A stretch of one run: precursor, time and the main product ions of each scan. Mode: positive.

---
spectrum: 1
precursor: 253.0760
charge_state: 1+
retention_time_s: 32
mass_to_charge: [69.034,84.960,133.035,151.045,161.029,179.040,207.071,216.950,216.986,234.961,234.996]
height: [2,3,5,2,100,4,15,15,2,22,4]

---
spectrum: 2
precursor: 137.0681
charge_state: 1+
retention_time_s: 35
mass_to_charge: [56.949,62.982,72.971,84.869,88.997,104.992,137.069]
height: [3,44,4,5,8,100,81]

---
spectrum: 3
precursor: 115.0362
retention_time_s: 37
mass_to_charge: [56.050,58.065,87.092,100.084,115.037]
height: [17,100,55,3,26]

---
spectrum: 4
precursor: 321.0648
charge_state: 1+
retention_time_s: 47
mass_to_charge: [84.081,130.050,131.002,149.012,154.982,164.984,172.992,180.997,187.108,199.008,209.059,211.008,228.022,228.968,229.018,246.979,247.030,269.995]
height: [4,3,3,7,4,3,3,4,7,17,6,17,4,36,100,66,3,3]

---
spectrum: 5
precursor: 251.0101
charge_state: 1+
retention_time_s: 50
mass_to_charge: [128.953,135.023,140.017,142.969,158.027,158.963,160.979,164.985,175.977,176.974,184.979,186.022,187.025,202.990,204.032,205.038,223.049,251.011]
height: [7,10,6,4,8,11,12,28,14,100,3,79,14,23,25,11,11,16]

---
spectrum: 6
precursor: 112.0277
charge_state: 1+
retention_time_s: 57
mass_to_charge: [56.965,57.034,62.002,66.005,74.975,75.010,75.044,76.026,84.015,85.032,90.015,92.039,93.020,99.020,102.025,103.023,112.028]
height: [14,4,1,1,2,15,2,1,100,1,5,1,77,4,1,1,2]

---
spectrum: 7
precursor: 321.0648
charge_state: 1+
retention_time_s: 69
mass_to_charge: [131.002,149.012,154.982,160.005,172.993,180.997,199.008,202.987,209.059,211.008,228.021,228.968,229.018,246.979,247.030,269.997,283.063]
height: [1,6,4,2,1,2,14,1,2,16,5,32,100,46,2,1,1]

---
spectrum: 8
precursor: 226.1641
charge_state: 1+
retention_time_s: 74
mass_to_charge: [65.071,81.070,95.086,110.072,122.068,146.973,152.986,164.984,166.058,166.938,170.996,179.002,184.948,197.013,207.055,208.056,209.012,223.076]
height: [4,4,5,6,6,6,22,16,9,5,8,5,100,53,17,6,9,10]

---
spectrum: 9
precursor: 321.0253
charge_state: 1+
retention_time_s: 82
mass_to_charge: [72.081,149.012,164.984,179.000,187.108,199.007,203.000,211.008,220.001,221.010,221.087,228.968,229.018,244.027,246.979]
height: [2,3,3,2,2,3,11,3,1,100,10,9,24,3,11]

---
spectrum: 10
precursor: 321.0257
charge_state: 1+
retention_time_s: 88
mass_to_charge: [146.974,149.013,164.984,187.107,187.976,191.000,199.008,203.001,203.020,203.076,211.007,221.011,221.032,221.087,228.968,229.018,246.979,275.097]
height: [2,3,33,2,1,8,8,16,2,4,8,100,7,28,13,38,19,1]

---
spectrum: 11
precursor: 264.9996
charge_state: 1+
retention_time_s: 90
mass_to_charge: [116.963,135.023,146.974,163.027,164.984,173.039,188.001,190.964,191.049,209.060,217.065,219.054,229.065,235.075,237.064,246.990,247.075,265.000]
height: [3,4,2,2,100,3,4,3,6,12,2,12,3,10,14,5,9,2]

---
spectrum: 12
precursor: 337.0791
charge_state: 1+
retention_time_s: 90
mass_to_charge: [131.001,133.061,149.012,163.028,164.984,181.038,206.995,218.995,219.054,237.064,245.098,253.117,260.080,308.901,319.067,337.082]
height: [2,1,4,8,4,2,2,4,100,91,2,1,4,1,6,1]

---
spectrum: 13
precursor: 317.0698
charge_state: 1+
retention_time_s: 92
mass_to_charge: [86.096,163.028,168.998,174.976,187.009,195.014,199.008,211.008,213.024,219.054,225.023,235.026,237.064,242.038,243.009,243.034,269.049,317.071]
height: [2,2,8,2,7,3,3,2,6,27,3,3,27,7,3,100,6,61]

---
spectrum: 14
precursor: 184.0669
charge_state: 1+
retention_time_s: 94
mass_to_charge: [57.034,72.937,90.948,110.031,112.028,113.964,119.036,127.022,128.041,131.974,137.079,141.921,141.959,147.049,159.969,164.984,168.054,184.067]
height: [4,10,4,6,8,49,100,11,19,17,8,4,17,6,12,5,4,17]

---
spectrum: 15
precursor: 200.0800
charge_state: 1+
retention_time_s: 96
mass_to_charge: [74.096,110.031,112.028,112.991,119.036,128.041,128.951,131.002,146.961,147.049,149.012,156.054,156.984,158.961,163.062,182.093,184.067,200.080]
height: [6,6,4,3,100,23,8,4,5,7,2,6,3,3,27,3,5,40]

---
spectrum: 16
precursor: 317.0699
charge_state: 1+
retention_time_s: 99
mass_to_charge: [70.065,86.096,168.998,172.992,175.028,187.008,199.008,211.008,213.023,219.054,225.003,225.024,229.019,237.064,243.009,243.034,269.049,317.071]
height: [3,6,8,2,2,8,10,6,6,26,2,8,3,26,4,100,8,69]

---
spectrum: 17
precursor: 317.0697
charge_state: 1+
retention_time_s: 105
mass_to_charge: [86.096,154.981,168.997,172.992,187.008,199.008,205.019,211.008,213.023,219.054,223.076,225.023,235.026,237.064,242.038,243.034,269.050,317.071]
height: [4,3,3,1,12,4,1,3,3,15,1,10,3,15,4,100,10,43]

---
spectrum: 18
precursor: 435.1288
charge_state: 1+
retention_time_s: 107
mass_to_charge: [70.065,72.081,86.096,126.055,169.097,201.069,217.751,219.054,234.192,235.025,237.064,255.030,260.080,273.040,399.153,415.308]
height: [1,4,1,2,2,1,1,91,1,2,100,93,4,4,6,1]

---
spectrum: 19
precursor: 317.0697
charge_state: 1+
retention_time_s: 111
mass_to_charge: [70.065,86.096,157.134,163.027,168.997,187.008,213.024,219.054,223.075,225.024,235.026,237.064,242.038,243.034,269.049,317.071]
height: [1,4,1,1,3,10,3,10,1,8,4,10,5,100,8,39]

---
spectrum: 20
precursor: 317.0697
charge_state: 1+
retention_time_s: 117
mass_to_charge: [70.065,72.081,84.081,86.096,129.102,130.050,143.118,157.133,168.997,187.008,219.054,225.023,235.026,237.064,242.039,243.034,269.049,317.071]
height: [1,2,2,4,1,2,1,1,2,10,13,11,2,13,6,100,5,38]

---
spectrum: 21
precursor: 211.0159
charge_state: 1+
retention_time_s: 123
mass_to_charge: [88.968,95.086,111.984,113.964,123.023,124.027,129.995,135.023,136.027,146.974,152.070,153.034,154.037,164.984,169.990,174.042,175.043,188.000]
height: [4,3,7,6,4,2,2,12,8,91,3,3,2,25,100,8,4,8]

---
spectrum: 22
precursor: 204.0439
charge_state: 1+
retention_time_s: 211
mass_to_charge: [81.000,97.007,121.958,124.112,133.007,137.039,139.968,139.982,145.007,151.018,158.117,162.031,163.018,181.028,186.034]
height: [3,3,18,2,5,2,2,6,36,8,2,4,100,46,2]

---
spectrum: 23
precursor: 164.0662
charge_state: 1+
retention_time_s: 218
mass_to_charge: [82.014,100.024,105.033,115.087,118.035,121.958,123.040,123.955,131.001,132.049,135.044,136.076,139.982,141.051,145.008,145.028,147.043,149.012]
height: [19,100,10,17,34,12,12,7,3,3,3,3,2,6,2,2,2,9]

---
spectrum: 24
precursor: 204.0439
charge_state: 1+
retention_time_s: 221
mass_to_charge: [81.000,83.085,97.007,121.958,125.002,133.007,135.023,139.968,139.982,145.008,151.018,162.031,163.018,172.039,181.029,186.035,204.044]
height: [2,3,2,22,1,5,1,4,7,35,9,3,100,3,47,3,2]

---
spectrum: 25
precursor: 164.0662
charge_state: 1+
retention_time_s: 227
mass_to_charge: [69.033,82.014,83.049,85.028,100.024,105.033,115.087,118.035,121.958,123.040,123.955,131.002,132.049,135.044,141.051,145.028,147.044,149.012]
height: [3,18,2,2,100,9,24,36,9,14,7,4,5,3,6,2,3,13]

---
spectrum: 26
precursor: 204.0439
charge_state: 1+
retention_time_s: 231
mass_to_charge: [81.000,97.007,121.958,133.008,135.032,137.039,139.968,139.982,145.007,151.018,162.031,163.018,181.029,186.034,192.116,204.044]
height: [3,2,24,5,1,1,4,6,34,7,5,100,48,2,2,2]

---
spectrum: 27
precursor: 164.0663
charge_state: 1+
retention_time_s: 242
mass_to_charge: [56.965,82.014,100.024,105.033,105.070,106.037,115.087,116.090,118.035,118.086,121.958,123.040,123.955,131.001,132.049,139.982,141.051,149.012]
height: [2,16,100,8,2,1,19,2,32,1,10,14,6,5,3,2,5,10]

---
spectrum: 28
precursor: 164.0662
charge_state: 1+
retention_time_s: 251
mass_to_charge: [56.965,82.014,100.024,105.033,106.037,115.086,118.035,118.086,121.958,123.040,123.955,131.002,132.049,139.968,139.982,141.051,145.008,149.012]
height: [2,20,100,9,1,20,33,1,10,13,5,5,4,2,2,5,1,10]

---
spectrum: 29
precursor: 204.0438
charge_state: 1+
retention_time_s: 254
mass_to_charge: [81.000,121.958,133.007,135.022,139.969,139.982,145.007,151.018,162.031,163.018,181.028,186.034,192.116,204.043]
height: [3,32,4,1,4,6,32,8,7,100,44,3,4,2]

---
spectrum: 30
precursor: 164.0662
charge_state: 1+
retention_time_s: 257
mass_to_charge: [80.931,82.014,100.024,101.025,105.033,106.037,112.028,115.087,118.035,121.958,123.040,123.955,131.001,132.049,139.968,139.982,141.051,149.012]
height: [1,21,100,1,8,2,1,16,34,9,14,6,3,2,1,1,5,8]

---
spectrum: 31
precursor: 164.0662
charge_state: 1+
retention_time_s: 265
mass_to_charge: [56.965,82.014,100.024,105.033,106.037,115.087,118.035,121.958,123.040,123.955,131.002,132.049,139.982,141.051,149.012]
height: [1,19,100,8,1,19,34,10,14,6,4,4,1,5,10]

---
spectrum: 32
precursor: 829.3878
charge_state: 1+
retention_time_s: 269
mass_to_charge: [70.065,86.096,109.076,120.081,137.071,146.060,194.141,222.160,225.102,250.155,265.133,282.113,293.128,309.123,310.191,312.206,338.185]
height: [1,1,1,8,4,11,1,4,2,100,2,2,1,2,11,2,9]

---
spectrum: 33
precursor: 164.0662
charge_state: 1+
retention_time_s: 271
mass_to_charge: [56.965,82.014,100.024,101.026,105.033,106.037,115.087,116.090,118.035,118.086,121.958,123.040,123.955,131.001,132.049,139.982,141.051,149.012]
height: [2,18,100,1,8,1,26,1,37,1,8,15,5,5,4,1,8,13]

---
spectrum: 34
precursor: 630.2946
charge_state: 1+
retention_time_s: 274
mass_to_charge: [79.112,83.049,177.056,257.903,502.231,520.240,538.250,556.261,561.269,579.277]
height: [2,2,4,3,5,28,100,71,4,5]

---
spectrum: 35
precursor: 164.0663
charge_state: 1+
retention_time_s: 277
mass_to_charge: [56.965,82.014,100.024,101.025,105.033,106.037,115.087,118.035,121.958,123.040,123.955,131.001,132.050,139.982,140.030,141.051,149.012]
height: [1,19,100,1,8,1,16,32,7,12,5,3,2,1,1,5,8]

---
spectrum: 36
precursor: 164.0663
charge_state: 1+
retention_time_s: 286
mass_to_charge: [58.998,82.014,100.024,105.033,106.037,115.087,118.035,121.958,123.040,123.955,131.002,132.049,139.968,140.030,141.051,149.012]
height: [1,20,100,8,1,18,32,9,15,5,4,3,1,1,7,9]

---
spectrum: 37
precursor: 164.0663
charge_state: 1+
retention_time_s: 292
mass_to_charge: [56.965,82.014,100.024,101.025,105.033,115.087,118.035,118.086,121.958,123.040,123.955,131.002,132.050,139.969,140.030,141.051,149.012]
height: [1,18,100,1,7,16,31,1,7,14,5,4,2,1,2,6,7]

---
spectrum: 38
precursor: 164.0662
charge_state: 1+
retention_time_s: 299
mass_to_charge: [56.965,82.014,100.024,101.025,105.033,106.037,115.087,116.090,118.035,121.958,123.040,123.955,131.001,132.049,140.030,141.051,149.012]
height: [1,20,100,2,8,1,21,1,31,7,14,5,5,3,1,6,12]

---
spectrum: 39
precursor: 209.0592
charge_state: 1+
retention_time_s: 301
mass_to_charge: [84.960,102.970,109.065,117.960,120.981,123.023,125.954,125.986,126.972,133.008,135.023,143.997,153.034,161.039,167.013,173.039,191.049,209.060]
height: [100,16,4,3,5,10,6,28,3,4,37,29,13,4,3,25,3,55]

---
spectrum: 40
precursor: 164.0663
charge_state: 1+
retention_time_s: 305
mass_to_charge: [56.965,82.014,100.024,101.025,105.033,106.037,115.087,116.090,118.035,121.958,123.040,123.955,131.002,132.049,140.030,141.051,149.012]
height: [2,19,100,1,9,1,24,1,34,7,15,4,4,3,1,6,12]

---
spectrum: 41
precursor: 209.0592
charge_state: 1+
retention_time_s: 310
mass_to_charge: [84.960,102.970,117.959,120.981,123.023,125.954,125.986,133.008,135.023,143.997,145.009,153.034,161.039,162.007,167.013,173.039,191.049,209.060]
height: [100,14,5,4,10,5,29,2,32,28,2,11,3,3,3,19,3,42]

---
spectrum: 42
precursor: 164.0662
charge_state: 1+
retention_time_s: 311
mass_to_charge: [56.965,82.014,100.024,101.025,105.033,106.037,115.086,118.035,121.958,123.040,123.955,131.002,132.049,140.030,141.051,149.012]
height: [1,19,100,1,9,2,13,32,6,15,5,3,2,1,7,5]

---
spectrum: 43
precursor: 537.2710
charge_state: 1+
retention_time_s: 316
mass_to_charge: [58.073,69.034,70.037,308.164,308.199,445.228,463.236,481.247,537.267]
height: [5,12,7,7,7,10,55,100,13]

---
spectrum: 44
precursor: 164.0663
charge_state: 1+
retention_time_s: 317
mass_to_charge: [56.965,58.998,80.931,82.014,100.024,101.025,105.033,106.037,115.087,118.035,121.958,123.040,123.955,131.002,132.049,140.030,141.051,149.012]
height: [1,1,1,21,100,1,8,2,14,35,7,16,4,3,3,1,6,8]

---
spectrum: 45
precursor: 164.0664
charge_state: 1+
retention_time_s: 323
mass_to_charge: [56.965,82.014,100.024,101.025,105.033,106.037,107.049,115.087,118.035,121.958,123.040,123.955,131.001,132.049,135.080,139.968,141.051,149.012]
height: [1,19,100,1,6,1,3,14,33,6,15,4,3,2,2,1,6,7]

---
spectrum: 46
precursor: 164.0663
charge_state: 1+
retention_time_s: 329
mass_to_charge: [56.965,82.014,100.024,101.025,105.033,106.037,107.049,115.087,116.090,118.035,121.958,123.040,123.955,131.002,132.049,135.080,141.051,149.012]
height: [1,21,100,1,7,1,1,22,1,34,7,16,4,5,4,1,6,11]

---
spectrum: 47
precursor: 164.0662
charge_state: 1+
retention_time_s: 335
mass_to_charge: [56.965,82.014,100.024,101.025,105.033,115.087,118.035,121.958,123.040,123.955,131.001,132.049,139.968,140.030,141.051,149.012]
height: [1,21,100,1,8,16,32,7,15,4,3,2,1,1,6,8]

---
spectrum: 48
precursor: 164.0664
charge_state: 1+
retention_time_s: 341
mass_to_charge: [56.965,82.014,100.024,101.025,105.033,106.037,115.087,118.035,121.958,123.040,123.955,131.002,132.049,139.968,140.030,141.051,149.012]
height: [1,20,100,1,8,2,15,34,7,17,4,3,2,1,1,6,7]

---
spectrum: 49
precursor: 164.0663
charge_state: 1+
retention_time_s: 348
mass_to_charge: [82.014,100.024,101.025,105.033,106.037,115.087,118.035,121.958,123.040,123.955,131.002,132.049,140.030,141.051,149.012]
height: [19,100,1,8,2,14,31,5,14,3,3,2,1,6,7]

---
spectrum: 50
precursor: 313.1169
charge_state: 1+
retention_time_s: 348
mass_to_charge: [56.958,69.070,84.960,95.086,102.970,189.055,199.039,217.049,235.060,236.937,240.064]
height: [1,1,13,2,1,4,38,100,11,1,9]

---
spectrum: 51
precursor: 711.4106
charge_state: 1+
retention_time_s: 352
mass_to_charge: [56.965,289.113,291.090,311.167,329.179,331.193,339.163,341.142,347.152,347.190,357.173,359.152,375.184,380.188,393.195,398.200,545.132,579.603]
height: [2,2,2,2,7,2,33,4,5,9,100,17,96,2,4,2,1,1]

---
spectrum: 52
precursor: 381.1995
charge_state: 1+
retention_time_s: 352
mass_to_charge: [62.982,69.070,77.969,81.070,135.117,157.931,159.003,265.177,267.169,286.962,316.975,329.246,339.158,363.189,381.200]
height: [11,1,3,1,1,1,49,1,1,2,2,2,2,8,100]

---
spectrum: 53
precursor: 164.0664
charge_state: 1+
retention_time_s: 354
mass_to_charge: [56.965,82.014,100.024,101.025,105.033,106.037,107.085,115.087,118.035,121.958,123.040,123.955,131.002,132.049,139.968,140.030,141.051,149.012]
height: [1,19,100,1,8,1,1,16,34,6,16,4,2,2,1,1,6,8]

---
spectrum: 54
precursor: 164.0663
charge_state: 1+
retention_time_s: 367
mass_to_charge: [56.965,58.998,82.014,100.024,105.033,106.037,115.087,118.035,121.958,123.040,123.955,131.002,132.049,140.030,141.051,149.012]
height: [1,1,21,100,9,1,14,33,6,18,3,2,1,1,6,5]

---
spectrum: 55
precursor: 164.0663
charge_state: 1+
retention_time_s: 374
mass_to_charge: [82.014,100.024,105.034,106.037,115.087,118.035,121.958,123.040,123.955,131.001,132.049,141.051,149.012]
height: [19,100,8,1,13,30,5,16,3,3,2,6,7]

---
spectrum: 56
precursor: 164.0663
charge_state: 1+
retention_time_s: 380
mass_to_charge: [56.965,82.014,100.024,101.025,105.033,106.037,115.087,116.090,118.035,121.958,123.040,123.955,131.001,132.049,141.051,149.012]
height: [2,19,100,1,7,1,15,1,33,5,17,3,3,3,7,7]

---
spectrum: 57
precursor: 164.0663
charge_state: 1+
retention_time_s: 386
mass_to_charge: [56.965,82.014,100.024,101.025,105.034,106.037,115.087,118.035,118.086,121.958,123.040,123.955,131.002,132.049,141.051,149.012]
height: [2,20,100,2,8,1,24,33,1,5,16,3,5,3,6,12]

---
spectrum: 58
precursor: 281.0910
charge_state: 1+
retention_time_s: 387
mass_to_charge: [84.960,102.970,133.065,171.044,189.054,192.911,199.039,210.922,217.049,235.060,240.065]
height: [16,2,1,1,3,2,37,1,100,10,12]

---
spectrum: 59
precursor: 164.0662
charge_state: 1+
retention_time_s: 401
mass_to_charge: [82.014,100.024,101.025,105.033,115.087,118.035,118.086,121.958,123.040,123.955,131.002,132.050,141.051,149.012]
height: [19,100,1,9,11,29,1,3,16,2,2,2,6,6]

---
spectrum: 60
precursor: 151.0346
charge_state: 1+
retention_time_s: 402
mass_to_charge: [87.004,88.004,96.020,97.009,100.024,105.026,108.056,109.959,110.020,111.020,113.071,115.964,118.035,119.037,119.063,128.019,133.975,138.980]
height: [14,52,18,31,28,7,38,6,7,54,37,13,8,10,100,39,7,11]

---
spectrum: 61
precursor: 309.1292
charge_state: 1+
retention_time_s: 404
mass_to_charge: [67.054,68.096,80.948,104.107,137.069,159.996,193.974,202.895,203.896,210.921,220.906,221.906,222.906,238.917,243.922,309.131]
height: [2,2,2,2,9,2,2,13,9,2,53,20,2,9,5,100]

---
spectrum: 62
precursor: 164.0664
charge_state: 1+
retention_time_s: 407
mass_to_charge: [82.014,100.024,105.033,106.037,115.087,118.035,118.086,121.958,123.040,123.955,131.002,140.972,141.051,149.012]
height: [21,100,8,1,12,31,1,4,17,2,2,1,6,7]

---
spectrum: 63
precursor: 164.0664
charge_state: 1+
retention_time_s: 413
mass_to_charge: [56.965,82.014,100.024,105.033,115.087,118.035,121.957,123.040,123.955,131.001,132.049,140.973,141.051,149.012]
height: [2,18,100,8,20,36,3,18,2,3,2,1,9,10]

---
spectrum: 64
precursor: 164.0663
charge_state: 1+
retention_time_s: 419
mass_to_charge: [82.014,100.024,105.033,106.037,115.087,118.035,121.958,123.040,123.955,131.002,132.049,141.051,149.012]
height: [15,100,9,1,17,35,3,18,2,3,2,9,9]

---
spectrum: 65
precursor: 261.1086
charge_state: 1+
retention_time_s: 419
mass_to_charge: [67.047,90.977,98.976,113.071,201.072,216.940,261.106]
height: [10,18,10,21,15,11,100]

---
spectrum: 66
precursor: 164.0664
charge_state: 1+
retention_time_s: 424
mass_to_charge: [56.965,82.014,100.024,105.033,106.037,115.087,118.035,121.958,123.040,131.002,132.049,141.051,149.012]
height: [2,19,100,9,2,17,36,3,20,3,2,7,9]

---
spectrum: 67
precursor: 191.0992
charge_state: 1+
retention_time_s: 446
mass_to_charge: [83.086,105.963,108.904,126.972,128.019,140.951,149.023,149.953,150.026,167.963,167.976]
height: [2,100,5,4,17,10,17,29,5,19,3]

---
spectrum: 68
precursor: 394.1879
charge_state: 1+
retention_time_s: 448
mass_to_charge: [80.948,137.068,173.011,185.011,189.006,203.022,213.042,215.057,269.067,271.084,272.091,283.084,284.092,289.094,297.099,298.107,304.081,353.161]
height: [7,7,6,8,22,14,8,66,6,8,9,9,47,5,8,14,8,100]

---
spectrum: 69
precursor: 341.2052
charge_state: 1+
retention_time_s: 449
mass_to_charge: [86.096,113.071,235.895,341.205]
height: [3,3,12,100]

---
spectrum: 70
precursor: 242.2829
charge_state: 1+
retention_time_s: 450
mass_to_charge: [57.070,71.086,114.956,128.960,130.159,132.967,139.988,159.970,160.949,178.960,184.890,196.970,200.201,201.072,201.204,201.975,242.284]
height: [3,3,17,2,3,12,2,2,3,60,2,10,12,2,6,9,100]

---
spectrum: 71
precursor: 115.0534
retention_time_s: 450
mass_to_charge: [56.050,58.065,87.092]
height: [15,100,67]

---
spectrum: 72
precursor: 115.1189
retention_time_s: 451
mass_to_charge: [56.050,58.065,87.092]
height: [14,100,64]

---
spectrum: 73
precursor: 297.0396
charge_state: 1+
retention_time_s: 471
mass_to_charge: [113.071,170.025,171.021,187.016,189.032,201.072,205.028,212.047,215.011,228.020,229.027,230.036,233.022,233.900,251.035,256.038,256.263,274.025]
height: [88,4,60,34,27,26,9,10,100,43,6,11,54,5,5,15,5,23]

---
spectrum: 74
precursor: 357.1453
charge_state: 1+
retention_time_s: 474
mass_to_charge: [113.071,195.980,251.864,265.842,269.875,292.913,309.902,310.897,315.157,357.147]
height: [100,16,22,14,17,24,23,21,16,61]

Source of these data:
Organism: Ursus thibetanus
Acquired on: Q Exactive
Preparation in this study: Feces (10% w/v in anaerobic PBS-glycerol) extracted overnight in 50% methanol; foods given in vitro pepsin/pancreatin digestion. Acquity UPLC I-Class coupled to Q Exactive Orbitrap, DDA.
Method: LC-MS/MS, Q Exactive, DDA
Material: feces
Extract: 50% methanol
Dataset: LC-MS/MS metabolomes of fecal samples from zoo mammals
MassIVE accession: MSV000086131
